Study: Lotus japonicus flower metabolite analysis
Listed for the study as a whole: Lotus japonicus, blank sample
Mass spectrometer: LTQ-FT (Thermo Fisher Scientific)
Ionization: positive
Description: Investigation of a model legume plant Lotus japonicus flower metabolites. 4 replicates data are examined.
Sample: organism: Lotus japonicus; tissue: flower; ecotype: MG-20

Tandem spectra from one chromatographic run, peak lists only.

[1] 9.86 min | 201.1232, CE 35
peak;mass/charge;I(rel)
1;116.140;7
2;157.090;100
3;158.192;8

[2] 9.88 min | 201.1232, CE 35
peak;mass/charge;I(rel)
1;116.077;6
2;157.100;100
3;158.080;8
4;183.044;4

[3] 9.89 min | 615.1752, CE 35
peak;mass/charge;I(rel)
1;308.039;100

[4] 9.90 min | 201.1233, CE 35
peak;mass/charge;I(rel)
1;116.065;6
2;157.149;100
3;158.193;8
4;183.152;4

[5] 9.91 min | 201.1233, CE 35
peak;mass/charge;I(rel)
1;116.167;6
2;157.104;100
3;158.069;7
4;183.085;4

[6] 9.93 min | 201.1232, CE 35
peak;mass/charge;I(rel)
1;116.095;8
2;157.146;100
3;158.197;7
4;183.181;3

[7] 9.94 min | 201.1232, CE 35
peak;mass/charge;I(rel)
1;116.073;6
2;157.076;100
3;158.195;9
4;183.144;5

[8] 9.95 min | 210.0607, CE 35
peak;mass/charge;I(rel)
1;175.008;9
2;192.929;100
3;194.019;5

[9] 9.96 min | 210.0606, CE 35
peak;mass/charge;I(rel)
1;174.893;10
2;192.932;100
3;193.933;4

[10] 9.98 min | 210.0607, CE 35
peak;mass/charge;I(rel)
1;174.959;10
2;192.938;100
3;193.987;4

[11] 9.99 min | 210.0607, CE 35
peak;mass/charge;I(rel)
1;174.941;9
2;192.944;100
3;193.986;4

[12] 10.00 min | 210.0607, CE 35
peak;mass/charge;I(rel)
1;174.945;9
2;192.958;100
3;193.971;3

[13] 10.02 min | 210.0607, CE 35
peak;mass/charge;I(rel)
1;175.002;10
2;192.893;100
3;194.025;4

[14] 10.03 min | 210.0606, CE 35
peak;mass/charge;I(rel)
1;174.945;9
2;192.938;100

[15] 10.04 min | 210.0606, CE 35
peak;mass/charge;I(rel)
1;175.001;9
2;192.901;100
3;194.027;4

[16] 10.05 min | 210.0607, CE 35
peak;mass/charge;I(rel)
1;174.990;10
2;192.927;100
3;194.048;5

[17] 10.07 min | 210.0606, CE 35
peak;mass/charge;I(rel)
1;174.994;9
2;192.921;100
3;193.999;4

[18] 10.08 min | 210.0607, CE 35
peak;mass/charge;I(rel)
1;175.056;10
2;192.924;100
3;194.031;5

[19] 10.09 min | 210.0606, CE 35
peak;mass/charge;I(rel)
1;174.971;10
2;192.920;100
3;194.018;5

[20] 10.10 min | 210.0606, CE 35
peak;mass/charge;I(rel)
1;175.012;9
2;192.927;100
3;193.931;4

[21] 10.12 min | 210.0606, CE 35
peak;mass/charge;I(rel)
1;175.050;10
2;192.945;100
3;194.094;3

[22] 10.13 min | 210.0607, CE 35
peak;mass/charge;I(rel)
1;175.049;10
2;192.915;100
3;193.937;4

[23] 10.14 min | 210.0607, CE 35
peak;mass/charge;I(rel)
1;174.943;9
2;192.952;100
3;194.092;4

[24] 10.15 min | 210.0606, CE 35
peak;mass/charge;I(rel)
1;174.997;10
2;192.925;100
3;194.014;5

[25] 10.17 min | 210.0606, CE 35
peak;mass/charge;I(rel)
1;174.993;10
2;192.948;100
3;194.067;3

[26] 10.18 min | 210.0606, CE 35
peak;mass/charge;I(rel)
1;174.981;8
2;192.886;100
3;193.930;4

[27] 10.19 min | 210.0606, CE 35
peak;mass/charge;I(rel)
1;174.946;10
2;192.942;100
3;194.070;4

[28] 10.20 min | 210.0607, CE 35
peak;mass/charge;I(rel)
1;175.017;9
2;192.958;100
3;193.986;4

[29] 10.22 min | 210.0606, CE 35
peak;mass/charge;I(rel)
1;174.962;9
2;192.948;100
3;194.069;4

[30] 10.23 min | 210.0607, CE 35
peak;mass/charge;I(rel)
1;175.012;9
2;192.902;100
3;194.021;4
